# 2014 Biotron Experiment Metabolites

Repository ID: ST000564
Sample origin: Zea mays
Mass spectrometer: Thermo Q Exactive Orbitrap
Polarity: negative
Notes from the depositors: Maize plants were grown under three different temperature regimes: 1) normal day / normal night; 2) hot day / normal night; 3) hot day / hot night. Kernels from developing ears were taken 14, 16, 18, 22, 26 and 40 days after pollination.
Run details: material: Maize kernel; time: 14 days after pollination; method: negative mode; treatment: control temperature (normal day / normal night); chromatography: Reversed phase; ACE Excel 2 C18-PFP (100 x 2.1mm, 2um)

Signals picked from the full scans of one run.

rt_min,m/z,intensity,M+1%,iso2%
1.94,293.9971,4.3e4,-,-
1.95,442.9743,2.6e5,-,-
1.95,75.0080,2.2e5,-,-
1.95,190.7444,1.8e5,-,-
1.95,125.0243,9.1e4,-,-
1.95,827.0261,4.2e4,-,-
1.95,190.9488,3.7e5,-,-
1.95,193.0352,6.2e4,-,-
1.96,428.9854,1.8e5,-,-
1.96,216.0193,8.6e4,-,-
1.96,368.9625,6.8e4,-,-
1.96,163.0610,4.6e4,-,-
1.96,347.0393,4.2e4,-,-
1.97,298.9522,5.0e4,-,-
1.97,517.0041,1.2e5,-,-
1.97,127.0035,6.5e4,-,-
1.97,296.9888,4.7e4,-,-
1.98,537.0364,6.9e4,-,-
1.98,381.0298,5.4e4,-,-
1.98,300.9478,1.3e5,-,-
1.98,614.0237,7.8e4,-,-
1.98,621.0414,6.2e4,-,-
2.00,420.9927,4.5e5,17,-
2.00,288.9866,2.0e5,-,-
2.00,294.9929,1.4e5,-,-
2.00,656.9845,7.7e4,-,-
2.00,96.9597,3.0e5,-,-
2.00,194.0267,1.8e5,-,-
2.00,458.9475,1.4e5,-,-
2.00,214.0050,1.2e5,-,-
2.00,220.0152,1.1e5,-,-
2.00,359.0474,1.0e5,-,-
2.00,429.0148,7.6e4,-,-
2.00,503.0051,5.8e4,-,-
2.00,662.9542,5.0e4,-,-
2.00,672.9546,5.0e4,-,-
2.00,408.0361,4.7e4,-,-
2.01,261.0110,5.3e4,-,-
2.01,252.9466,3.0e5,-,-
2.01,641.0184,2.6e5,-,-
